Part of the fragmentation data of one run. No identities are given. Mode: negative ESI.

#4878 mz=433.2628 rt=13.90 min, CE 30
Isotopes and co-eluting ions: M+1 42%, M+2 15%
{152.994, 1}, {255.019, 1}, {269.034, 1}, {375.186, 1}, {433.264, 100}

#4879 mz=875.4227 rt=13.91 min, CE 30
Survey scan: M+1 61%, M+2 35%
{116.927, 2}, {473.283, 100}, {474.287, 11}

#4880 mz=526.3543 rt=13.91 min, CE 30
{59.012, 2}, {61.987, 4}, {78.957, 25}, {96.968, 1}, {152.995, 100}, {153.998, 16}, {154.999, 9}, {168.042, 3}, {171.006, 3}, {214.048, 2}, {283.241, 2}, {284.245, 3}, {327.233, 1}, {328.237, 4}, {329.242, 1}, {377.247, 3}, {391.235, 2}, {433.262, 1}, {437.268, 2}, {438.272, 10}, {439.275, 5}, {466.331, 44}, {467.335, 5}

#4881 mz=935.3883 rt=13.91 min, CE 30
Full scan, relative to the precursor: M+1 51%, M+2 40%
{116.927, 2}, {196.895, 2}, {283.266, 3}, {473.284, 100}, {474.287, 13}

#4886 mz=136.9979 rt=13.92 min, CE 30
{65.997, 15}, {93.033, 71}, {99.924, 16}, {109.003, 100}

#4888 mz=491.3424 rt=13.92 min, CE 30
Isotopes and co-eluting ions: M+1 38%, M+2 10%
{175.115, 2}, {433.264, 100}, {434.266, 18}

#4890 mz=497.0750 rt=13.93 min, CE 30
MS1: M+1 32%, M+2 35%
{61.987, 13}, {70.048, 6}, {106.053, 7}, {124.835, 6}, {155.042, 6}, {274.881, 9}, {297.867, 7}, {437.264, 32}, {438.263, 100}, {439.263, 11}, {461.099, 32}

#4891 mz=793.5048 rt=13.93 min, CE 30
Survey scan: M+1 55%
{61.987, 2}, {78.958, 2}, {152.995, 8}, {200.955, 1}, {253.219, 1}, {255.233, 8}, {257.229, 1}, {259.245, 5}, {269.215, 2}, {270.220, 1}, {279.205, 2}, {279.234, 100}, {280.237, 8}, {281.249, 1}, {283.265, 6}, {303.234, 58}, {304.238, 6}, {329.251, 2}, {452.246, 1}, {779.361, 1}

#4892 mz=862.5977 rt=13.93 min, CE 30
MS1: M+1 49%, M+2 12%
{61.987, 5}, {78.957, 5}, {85.934, 3}, {86.003, 3}, {152.994, 7}, {162.797, 4}, {168.042, 6}, {229.197, 6}, {255.234, 7}, {262.890, 4}, {281.249, 7}, {283.239, 55}, {283.267, 25}, {284.245, 6}, {293.216, 7}, {295.225, 4}, {311.222, 34}, {327.234, 100}, {328.237, 8}, {409.263, 6}, {474.340, 17}, {492.347, 52}, {779.449, 5}

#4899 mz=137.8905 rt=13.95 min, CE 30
{65.997, 9}, {92.013, 2}, {93.033, 25}, {93.044, 5}, {94.028, 7}, {99.924, 12}, {109.003, 45}, {110.006, 4}, {111.019, 3}, {123.031, 2}, {137.891, 100}

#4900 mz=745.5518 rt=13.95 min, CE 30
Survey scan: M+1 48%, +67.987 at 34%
{78.958, 28}, {152.995, 2}, {168.042, 95}, {169.045, 1}, {255.233, 4}, {279.233, 9}, {280.239, 3}, {281.248, 4}, {283.265, 1}, {309.280, 1}, {658.229, 1}, {685.407, 2}, {685.530, 100}, {685.655, 2}, {686.533, 20}, {686.643, 2}, {716.512, 1}

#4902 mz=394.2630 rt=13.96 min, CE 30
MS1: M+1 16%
{60.914, 4}, {61.987, 100}, {71.038, 3}, {71.068, 3}, {78.958, 24}, {96.077, 4}, {162.031, 3}, {329.251, 14}, {348.015, 5}

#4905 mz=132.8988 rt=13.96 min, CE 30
{59.012, 1}, {71.012, 2}, {90.008, 7}, {97.930, 1}, {99.924, 2}, {107.035, 5}, {115.002, 2}, {115.919, 57}, {116.919, 5}, {132.899, 100}

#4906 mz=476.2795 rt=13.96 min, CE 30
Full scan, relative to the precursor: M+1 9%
{140.011, 2}, {196.037, 1}, {214.048, 3}, {279.233, 100}, {280.237, 9}

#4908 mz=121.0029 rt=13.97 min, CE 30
{61.987, 3}, {65.997, 100}, {66.033, 2}, {67.000, 2}, {93.033, 7}, {93.992, 2}, {94.028, 44}, {121.003, 37}

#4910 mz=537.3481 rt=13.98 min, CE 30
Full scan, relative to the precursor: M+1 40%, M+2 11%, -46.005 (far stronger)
{78.957, 2}, {152.995, 7}, {224.069, 1}, {253.217, 19}, {433.264, 100}, {434.265, 19}, {478.294, 2}

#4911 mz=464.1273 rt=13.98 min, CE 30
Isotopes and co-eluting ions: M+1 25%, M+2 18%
{61.987, 100}, {78.958, 2}, {140.011, 3}, {196.037, 6}, {267.270, 2}, {281.249, 7}, {282.253, 2}

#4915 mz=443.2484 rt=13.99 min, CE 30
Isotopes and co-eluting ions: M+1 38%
{115.919, 2}, {180.066, 10}, {318.723, 1}, {359.154, 100}, {360.156, 18}, {400.320, 1}, {427.217, 49}, {428.220, 12}

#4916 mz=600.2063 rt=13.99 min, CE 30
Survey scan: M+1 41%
{61.987, 2}, {78.957, 23}, {79.049, 1}, {96.968, 2}, {107.076, 1}, {115.920, 2}, {116.927, 12}, {117.927, 2}, {141.959, 10}, {145.827, 1}, {152.995, 100}, {153.999, 2}, {179.891, 12}, {181.907, 3}, {196.894, 17}, {205.931, 3}, {222.933, 2}, {223.941, 2}, {235.918, 7}, {241.011, 13}, {277.953, 2}, {279.969, 4}, {283.264, 21}, {284.269, 6}, {303.234, 9}, {315.050, 3}, {463.276, 2}, {470.450, 2}, {513.300, 3}

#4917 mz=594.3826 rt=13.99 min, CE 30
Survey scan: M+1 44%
{78.957, 4}, {103.038, 2}, {112.984, 9}, {152.995, 5}, {168.042, 1}, {224.069, 14}, {242.079, 3}, {279.234, 3}, {307.265, 13}, {308.268, 25}, {309.280, 100}, {310.284, 11}, {433.264, 3}, {462.097, 1}, {463.275, 1}, {533.343, 1}, {534.359, 9}, {535.362, 1}

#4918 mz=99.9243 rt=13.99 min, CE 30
{57.033, 4}, {59.012, 2}, {71.012, 3}, {73.028, 4}, {99.924, 100}

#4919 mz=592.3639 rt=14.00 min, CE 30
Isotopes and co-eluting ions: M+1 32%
{78.958, 3}, {152.995, 9}, {224.069, 12}, {242.080, 2}, {279.233, 17}, {280.237, 3}, {307.265, 100}, {308.268, 10}, {461.100, 1}, {532.342, 8}

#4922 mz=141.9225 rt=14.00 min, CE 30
{99.924, 100}, {100.924, 8}, {109.933, 15}, {110.932, 1}, {141.923, 14}

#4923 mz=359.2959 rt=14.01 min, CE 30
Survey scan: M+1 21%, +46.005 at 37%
{51.026, 1}, {58.929, 1}, {94.938, 1}, {94.979, 3}, {110.977, 1}, {226.987, 7}, {269.034, 6}, {272.136, 1}, {316.227, 1}, {323.205, 6}, {331.269, 6}, {341.217, 2}, {359.296, 100}

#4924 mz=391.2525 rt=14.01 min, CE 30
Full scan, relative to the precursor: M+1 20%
{76.943, 6}, {89.058, 6}, {89.995, 7}, {136.176, 8}, {152.995, 14}, {255.233, 100}

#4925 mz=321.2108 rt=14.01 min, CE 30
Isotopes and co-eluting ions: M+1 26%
{55.043, 1}, {73.057, 1}, {96.959, 18}, {152.972, 1}, {321.211, 100}

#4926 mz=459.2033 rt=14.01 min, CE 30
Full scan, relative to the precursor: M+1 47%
{59.012, 81}, {115.920, 68}, {137.156, 88}, {168.081, 74}, {390.727, 80}, {394.243, 100}, {415.191, 81}

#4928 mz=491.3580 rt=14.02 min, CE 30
{175.115, 2}, {433.264, 100}, {434.266, 17}

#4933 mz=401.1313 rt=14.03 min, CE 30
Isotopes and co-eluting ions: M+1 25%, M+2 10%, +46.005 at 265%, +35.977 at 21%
{238.986, 3}, {251.023, 9}, {269.034, 100}, {270.035, 11}, {287.046, 4}

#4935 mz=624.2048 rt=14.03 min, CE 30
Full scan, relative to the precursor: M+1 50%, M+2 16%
{57.917, 77}, {87.007, 84}, {106.108, 87}, {109.128, 78}, {113.930, 89}, {393.945, 100}

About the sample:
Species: Mus musculus
MS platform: Thermo Q Exactive Orbitrap
Preparation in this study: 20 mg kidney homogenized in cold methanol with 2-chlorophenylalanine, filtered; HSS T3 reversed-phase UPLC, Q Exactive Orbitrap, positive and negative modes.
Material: kidney
Strain: C57BL/6
Treatment: unilateral ischemia-reperfusion (UIR)
Time: day 21 after surgery
Method: negative mode
Title: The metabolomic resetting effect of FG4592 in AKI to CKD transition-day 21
